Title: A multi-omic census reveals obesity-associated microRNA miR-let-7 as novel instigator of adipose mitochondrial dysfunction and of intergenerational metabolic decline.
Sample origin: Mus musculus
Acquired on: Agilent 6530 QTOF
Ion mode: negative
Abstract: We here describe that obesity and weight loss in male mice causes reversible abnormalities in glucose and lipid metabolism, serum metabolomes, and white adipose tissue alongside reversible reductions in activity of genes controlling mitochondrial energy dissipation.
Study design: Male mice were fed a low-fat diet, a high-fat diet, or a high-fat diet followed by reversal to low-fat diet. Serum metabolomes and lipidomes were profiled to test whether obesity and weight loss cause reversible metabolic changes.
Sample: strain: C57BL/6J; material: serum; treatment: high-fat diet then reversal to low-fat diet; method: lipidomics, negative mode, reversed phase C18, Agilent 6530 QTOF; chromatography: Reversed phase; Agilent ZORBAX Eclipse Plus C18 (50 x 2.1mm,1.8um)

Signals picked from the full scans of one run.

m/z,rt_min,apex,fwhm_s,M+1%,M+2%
447.341,5.31,2.5e3,6,44,-
1626.164,5.31,1.8e3,14,-,-
155.028,5.31,1.2e3,5,-,-
769.557,5.32,1.8e3,16,-,-
309.182,5.32,1.2e3,4,-,-
305.212,5.33,2.1e3,7,-,-
852.579,5.33,1.3e3,10,56,-
789.602,5.33,1.2e3,3,-,-
792.861,5.34,1.5e3,4,-,-
850.571,5.34,1.1e3,7,-,-
776.543,5.35,1.3e3,6,-,-
563.431,5.35,1.1e3,6,-,-
1030.597,5.35,2.3e3,9,64,33
577.445,5.35,2.1e3,10,54,-
875.567,5.36,1.8e3,5,72,-
742.569,5.36,1.5e3,3,-,-
579.391,5.36,1.3e3,2,-,-
1674.164,5.36,1.1e3,8,107,-
101.020,5.36,1.1e3,4,-,-
920.567,5.37,2.0e3,6,58,-
1650.165,5.37,1.5e3,10,87,-
1546.082,5.37,1.2e3,6,85,50
554.512,5.38,2.5e3,7,36,-
896.575,5.38,2.1e3,18,70,-
1024.582,5.38,1.5e3,9,-,-
269.088,5.38,1.5e3,4,-,-
902.592,5.38,1.4e3,4,-,-
768.552,5.39,3.1e3,18,-,-
902.573,5.39,1.6e3,4,-,-
720.498,5.39,1.5e3,9,-,-
1008.517,5.39,1.3e3,4,-,-
195.083,5.40,1.3e3,2,-,-
708.496,5.40,1.2e3,12,60,-
1468.888,5.40,1.1e3,7,94,-
579.398,5.40,1.5e3,11,-,-
553.505,5.40,1.2e3,5,-,-
582.508,5.41,2.9e3,7,-,-
309.179,5.41,1.5e3,6,-,-
1082.585,5.41,1.4e3,6,46,-
1001.584,5.41,1.3e3,11,-,-
843.912,5.42,1.6e3,4,-,-
1088.599,5.42,1.5e3,6,53,-
469.029,5.43,1.5e3,5,-,-
341.112,5.43,1.3e3,7,-,-
1627.168,5.43,1.2e3,19,-,-
269.093,5.45,1.7e3,6,-,-
912.593,5.45,1.5e3,7,-,-
815.627,5.45,1.5e3,6,-,-
209.001,5.45,1.2e3,3,-,-
1000.579,5.45,2.0e3,15,-,-
171.134,5.45,1.5e3,3,-,-
306.025,5.46,1.9e3,15,31,-
734.509,5.46,1.8e3,9,51,-
113.070,5.46,1.6e3,2,-,-
823.530,5.46,1.6e3,4,-,-
253.030,5.47,1.9e3,15,-,-
374.992,5.47,1.7e3,30,-,-
800.580,5.47,1.4e3,6,-,-
770.515,5.48,1.9e3,5,67,-
1602.167,5.48,1.2e3,8,100,64
101.005,5.50,1.6e3,6,-,-
747.524,5.50,1.3e3,6,-,-
219.005,5.50,1.2e3,32,-,-
297.086,5.50,1.1e3,9,-,-
746.535,5.50,2.8e3,11,-,-
155.001,5.50,2.7e3,32,-,-
796.546,5.50,1.7e3,11,46,-
903.601,5.50,1.5e3,12,-,-
186.038,5.51,1.5e3,34,-,-
1661.172,5.52,1.7e3,8,55,-
292.030,5.53,2.0e3,7,-,-
236.971,5.54,1.4e3,7,-,-
802.592,5.55,2.6e3,8,46,-
217.121,5.55,2.0e3,14,-,-
1660.172,5.55,1.8e3,8,-,-
203.028,5.55,1.6e3,24,-,-
977.584,5.55,1.9e3,12,45,-
803.606,5.55,1.5e3,6,-,-
916.595,5.59,1.4e3,20,-,-
1058.584,5.60,1.9e3,15,66,29
795.554,5.60,1.8e3,12,-,-
579.392,5.60,1.6e3,6,-,-
171.133,5.61,1.9e3,24,-,-
535.393,5.61,1.3e3,10,-,-
297.080,5.61,1.2e3,4,-,-
1064.600,5.62,2.4e3,8,65,39
300.009,5.62,1.7e3,34,-,-
195.082,5.62,1.7e3,13,-,-
203.031,5.62,1.6e3,8,-,-
876.552,5.62,1.5e3,10,-,-
101.020,5.62,1.1e3,10,-,-
841.614,5.63,2.9e3,3,-,-
309.177,5.63,1.9e3,9,-,-
1140.586,5.63,1.4e3,9,58,-
856.601,5.64,2.5e3,15,54,-
644.529,5.64,1.9e3,7,-,-
209.004,5.64,1.9e3,16,-,-
223.139,5.64,1.7e3,4,-,-
908.596,5.64,1.3e3,9,53,-
282.253,5.64,1.8e3,3,-,-
116.971,5.64,1.6e3,10,-,-
340.123,5.64,1.5e3,17,-,-
575.430,5.64,1.4e3,4,38,-
554.514,5.64,1.3e3,14,-,-
276.991,5.65,1.9e3,8,-,-
227.200,5.65,1.8e3,73,-,-
373.011,5.65,1.5e3,10,-,-
563.463,5.65,1.4e3,5,55,-
466.308,5.65,1.3e3,27,-,-
795.566,5.65,1.1e3,5,-,-
373.008,5.66,1.6e3,5,-,-
61.988,5.66,1.3e3,13,-,-
221.001,5.66,1.3e3,3,-,-
469.028,5.67,2.7e3,9,24,-
453.393,5.67,2.2e3,21,-,-
545.014,5.67,1.6e3,9,-,-
401.138,5.67,1.1e3,13,-,-
269.090,5.68,2.3e3,17,-,-
320.998,5.68,1.1e3,12,-,-
1482.905,5.69,2.7e3,6,84,38
341.112,5.69,2.2e3,11,-,-
225.005,5.69,2.1e3,10,-,-
179.056,5.69,1.8e3,10,-,-
880.592,5.69,1.4e3,5,68,-
780.517,5.69,2.0e3,8,52,-
253.031,5.69,1.7e3,13,-,-
880.602,5.69,1.4e3,14,65,-
143.991,5.70,3.0e3,12,-,-
306.025,5.70,2.9e3,11,-,-
291.007,5.70,2.8e3,10,-,-
858.521,5.70,1.5e3,4,-,-
297.085,5.70,1.3e3,7,-,-
992.524,5.71,1.7e3,5,61,-
422.129,5.71,1.7e3,8,-,-
335.032,5.71,1.5e3,10,-,-
254.217,5.71,1.2e3,4,-,-
910.520,5.72,3.0e3,6,56,-
1091.619,5.72,1.4e3,8,49,-
202.031,5.72,1.1e3,22,-,-
876.610,5.73,3.2e3,7,53,-
248.960,5.73,2.0e3,11,-,-
798.527,5.73,1.8e3,6,64,-
934.612,5.73,1.3e3,5,-,-
788.611,5.73,1.2e3,9,74,-
886.536,5.74,1.4e3,3,-,-
456.993,5.74,1.4e3,15,-,-
572.480,5.74,1.2e3,5,40,-
778.592,5.74,2.5e3,6,49,-
1090.615,5.74,2.5e3,7,-,-
1166.601,5.74,1.6e3,8,61,-
782.531,5.74,1.1e3,6,-,-
1084.597,5.75,1.9e3,9,55,31
582.508,5.75,1.4e3,5,46,-
650.499,5.75,1.3e3,6,58,-
283.029,5.76,2.0e3,2,30,-
752.525,5.76,1.8e3,7,-,-
212.098,5.76,1.5e3,4,-,-
1085.597,5.76,1.3e3,8,46,-
902.577,5.76,1.1e3,6,-,-
626.535,5.77,2.7e3,6,44,-
806.534,5.77,1.9e3,13,-,-
473.396,5.77,1.2e3,15,-,-
822.565,5.79,1.7e3,11,46,-
653.467,5.80,2.5e3,9,43,26
520.907,5.80,2.1e3,2,-,-
113.070,5.80,1.8e3,2,-,-
656.884,5.80,1.5e3,3,-,-
912.593,5.80,1.1e3,5,57,-
236.969,5.81,1.4e3,5,-,-
1633.206,5.82,1.3e3,6,-,-
172.030,5.83,2.0e3,33,-,-
217.121,5.84,2.0e3,3,-,-
639.564,5.84,1.4e3,11,-,-
584.508,5.84,1.4e3,8,-,-
236.972,5.84,1.2e3,10,-,-
896.612,5.84,1.1e3,5,-,-
1654.198,5.85,2.8e3,7,136,74
752.597,5.86,1.9e3,13,57,-
155.002,5.87,2.4e3,10,-,-
929.622,5.87,2.3e3,14,37,-
805.989,5.88,1.6e3,9,-,-
1678.200,5.89,2.7e3,7,101,52
831.546,5.89,2.0e3,4,-,-
812.623,5.89,1.5e3,13,-,-
878.601,5.89,1.2e3,7,-,-
855.586,5.89,1.9e3,4,-,-
802.608,5.89,1.1e3,10,61,-
593.441,5.89,1.1e3,10,-,-
1027.601,5.90,1.8e3,10,-,-
830.541,5.91,3.2e3,4,-,-
511.350,5.92,1.9e3,38,-,-
1026.596,5.93,2.9e3,10,-,-
221.009,5.93,1.3e3,10,-,-
806.603,5.93,1.2e3,3,-,-
1108.601,5.93,1.6e3,9,69,-
202.033,5.93,1.3e3,19,-,-
212.098,5.94,1.5e3,14,-,-
267.231,5.94,1.3e3,15,-,-
817.639,5.95,3.1e3,10,-,-
751.545,5.95,2.3e3,8,-,-
283.031,5.95,2.0e3,13,-,-
374.992,5.96,1.8e3,60,-,-
1114.617,5.96,1.8e3,9,61,-
839.643,5.96,1.5e3,8,-,-
309.179,5.96,1.5e3,13,-,-
353.209,5.96,1.4e3,48,-,-
466.309,5.96,1.2e3,45,-,-
301.005,5.96,1.1e3,26,-,-
1056.613,5.96,1.1e3,13,-,-
467.408,5.97,1.7e3,16,-,-
920.635,5.97,1.6e3,9,-,-
1190.600,5.97,1.1e3,11,53,-
800.623,5.98,1.4e3,8,53,-
276.992,5.98,1.4e3,4,-,-
422.133,5.98,1.1e3,4,-,-
352.212,5.98,2.2e3,129,-,-
341.109,5.98,1.6e3,4,-,-
740.603,5.98,1.5e3,7,63,-
203.031,5.98,1.4e3,7,-,-
897.636,5.98,1.1e3,3,-,-
838.638,5.99,3.1e3,7,-,-
171.130,5.99,1.6e3,4,-,-
365.031,5.99,1.3e3,27,-,-
736.529,5.99,1.2e3,15,52,-
976.623,6.00,2.9e3,9,57,-
919.626,6.00,1.8e3,8,-,-
113.070,6.01,1.8e3,9,-,-
276.995,6.01,1.5e3,2,-,-
319.229,6.01,1.2e3,16,-,-
1058.626,6.01,1.2e3,8,64,-
309.175,6.02,1.7e3,7,-,-
906.554,6.02,1.4e3,4,-,-
773.627,6.02,1.1e3,5,-,-
369.300,6.03,2.6e3,7,31,-
902.601,6.03,2.6e3,8,53,-
282.251,6.03,2.0e3,143,-,-
874.570,6.03,1.4e3,3,-,-
179.057,6.03,1.3e3,9,-,-
762.537,6.03,1.2e3,16,-,-
297.082,6.03,1.2e3,7,-,-
622.539,6.03,1.2e3,8,54,-
978.624,6.03,1.1e3,5,-,-
925.659,6.03,2.8e3,15,-,-
770.605,6.03,2.2e3,8,45,-
577.447,6.03,1.5e3,6,-,-
221.001,6.03,1.3e3,6,-,-
1007.660,6.03,1.2e3,15,-,-
381.299,6.04,1.1e3,9,-,-
637.468,6.05,1.8e3,7,57,-
773.556,6.05,1.7e3,7,-,-
878.573,6.05,1.2e3,4,-,-
1006.541,6.05,1.1e3,4,60,-
760.528,6.06,2.4e3,12,54,-
954.625,6.07,2.7e3,10,34,-
1012.554,6.07,2.4e3,7,65,27
305.157,6.07,1.4e3,4,-,-
219.002,6.07,1.2e3,6,-,-
924.576,6.07,1.1e3,5,-,-
1110.615,6.08,1.7e3,8,60,-
642.565,6.08,1.4e3,8,65,-
580.527,6.08,1.2e3,11,-,-
827.641,6.08,1.1e3,7,-,-
447.207,6.08,1.1e3,15,-,-
1189.754,6.08,1.3e3,7,105,-
597.357,6.08,1.2e3,5,-,-
796.587,6.09,2.2e3,8,48,-
288.012,6.09,1.7e3,9,-,-
283.035,6.09,1.7e3,5,-,-
1192.615,6.09,1.5e3,9,-,-
582.540,6.09,1.1e3,7,-,-
826.638,6.10,2.5e3,7,-,-
209.003,6.10,2.1e3,17,-,-
269.244,6.10,1.9e3,28,-,-
1028.612,6.11,2.0e3,8,53,-
393.372,6.11,1.4e3,8,-,-
1198.634,6.11,1.3e3,9,53,-
856.613,6.11,1.2e3,13,-,-
1116.633,6.12,2.3e3,8,59,-
241.215,6.12,1.8e3,49,-,-
798.637,6.12,1.6e3,7,-,-
285.181,6.13,2.3e3,33,-,-
223.140,6.13,1.8e3,10,-,-
195.083,6.13,1.2e3,3,-,-
341.112,6.13,1.9e3,22,-,-
940.627,6.13,1.6e3,12,60,-
610.539,6.13,1.3e3,8,-,-
174.002,6.13,1.1e3,11,-,-
565.445,6.14,2.5e3,6,40,-
225.006,6.14,2.1e3,18,-,-
284.266,6.14,1.3e3,53,-,-
817.575,6.14,1.2e3,5,-,-
358.998,6.14,1.2e3,15,-,-
253.031,6.15,1.9e3,29,-,-
456.997,6.15,1.1e3,7,-,-
219.005,6.15,1.1e3,13,-,-
702.542,6.16,2.3e3,9,58,-
277.182,6.17,2.4e3,15,-,-
793.557,6.18,2.3e3,7,-,-
121.031,6.18,1.9e3,189,-,-
101.005,6.18,1.6e3,6,-,-
904.588,6.18,1.3e3,11,-,-
596.537,6.18,1.2e3,11,-,-
906.628,6.19,1.9e3,9,69,-
595.539,6.19,1.9e3,9,-,-
171.133,6.19,1.6e3,36,-,-
1005.619,6.19,1.4e3,10,-,-
667.512,6.19,1.3e3,17,-,-
195.991,6.19,1.3e3,7,-,-
292.036,6.19,1.1e3,5,-,-
876.619,6.20,2.3e3,9,65,-
225.012,6.20,1.7e3,5,-,-
300.009,6.20,1.6e3,32,-,-
900.601,6.20,1.6e3,10,65,-
772.585,6.21,3.0e3,8,49,-
155.000,6.21,2.1e3,40,-,-
283.031,6.21,2.0e3,15,-,-
212.099,6.21,1.4e3,15,-,-
321.004,6.21,1.1e3,8,-,-
822.581,6.22,2.5e3,8,49,44
202.034,6.22,1.1e3,5,-,-
1092.631,6.22,2.7e3,11,65,-
1004.611,6.22,2.4e3,10,-,-
337.233,6.22,2.3e3,20,-,-
832.603,6.22,1.6e3,5,-,-
203.029,6.22,1.5e3,17,-,-
1168.616,6.22,1.5e3,13,85,38
1174.635,6.22,1.4e3,13,71,-
804.628,6.23,1.1e3,11,62,-
796.618,6.23,1.1e3,2,-,-
1086.614,6.24,1.9e3,10,60,-
475.209,6.24,1.7e3,64,-,-
852.610,6.24,1.6e3,7,53,-
1034.649,6.24,1.5e3,6,-,-
254.219,6.24,1.2e3,58,-,-
830.629,6.25,2.3e3,9,-,-
953.652,6.25,1.5e3,10,-,-
297.085,6.25,1.2e3,7,-,-
850.591,6.26,1.3e3,2,-,-
1033.678,6.27,1.4e3,9,-,-
160.060,6.27,1.1e3,51,-,-
769.559,6.28,2.1e3,10,44,-
225.005,6.28,2.0e3,13,-,-
880.642,6.28,1.5e3,26,-,-
240.092,6.28,1.1e3,6,-,-
878.626,6.29,2.8e3,7,55,-
382.375,6.29,2.1e3,19,-,-
335.033,6.29,1.8e3,55,-,-
852.626,6.29,1.2e3,2,-,-
101.001,6.30,2.1e3,8,-,-
217.121,6.30,2.0e3,22,-,-
150.998,6.30,1.7e3,29,-,-
401.137,6.30,1.4e3,27,-,-
796.623,6.30,1.1e3,5,-,-
223.139,6.31,1.9e3,8,-,-
321.003,6.31,1.3e3,6,-,-
800.621,6.32,1.2e3,9,-,-
928.831,6.32,1.1e3,9,-,-
269.088,6.32,2.2e3,30,-,-
305.161,6.32,1.3e3,4,-,-
913.656,6.32,1.1e3,7,-,-
247.169,6.33,1.5e3,7,-,-
786.642,6.33,1.2e3,7,-,-
423.140,6.33,1.1e3,10,-,-
389.289,6.34,2.2e3,297,-,-
422.131,6.35,2.5e3,60,-,-
288.025,6.35,1.7e3,3,-,-
463.375,6.35,1.6e3,17,-,-
824.635,6.35,1.3e3,5,60,-
482.149,6.35,1.2e3,25,-,-
403.005,6.36,1.2e3,14,-,-
1085.721,6.37,2.9e3,6,-,-
283.036,6.37,2.0e3,8,-,-
939.674,6.37,1.5e3,6,-,-
481.424,6.37,2.1e3,14,-,-
884.630,6.37,1.2e3,15,-,-
744.553,6.38,3.1e3,7,45,-
808.548,6.38,1.8e3,8,51,-
859.654,6.38,1.8e3,7,-,-
1087.723,6.38,1.3e3,5,-,-
822.633,6.38,1.2e3,6,60,-
563.444,6.38,1.1e3,7,-,-
792.566,6.39,2.6e3,5,-,-
900.674,6.39,2.4e3,7,67,38
311.167,6.39,1.3e3,12,-,-
1020.556,6.40,2.4e3,6,57,-
309.174,6.40,2.2e3,24,-,-
862.636,6.40,2.1e3,17,58,-
939.668,6.40,2.0e3,8,-,-
915.585,6.40,1.5e3,8,-,-
353.209,6.40,1.4e3,7,-,-
908.630,6.40,1.2e3,8,63,-
1102.559,6.40,1.1e3,8,52,-
155.028,6.40,1.1e3,15,-,-
826.637,6.41,2.3e3,10,68,-
382.012,6.41,1.4e3,40,-,-
884.645,6.41,1.2e3,14,-,-
195.083,6.42,1.2e3,5,-,-
996.554,6.42,1.8e3,7,55,-
101.003,6.42,1.6e3,4,-,-
288.011,6.42,1.5e3,4,-,-
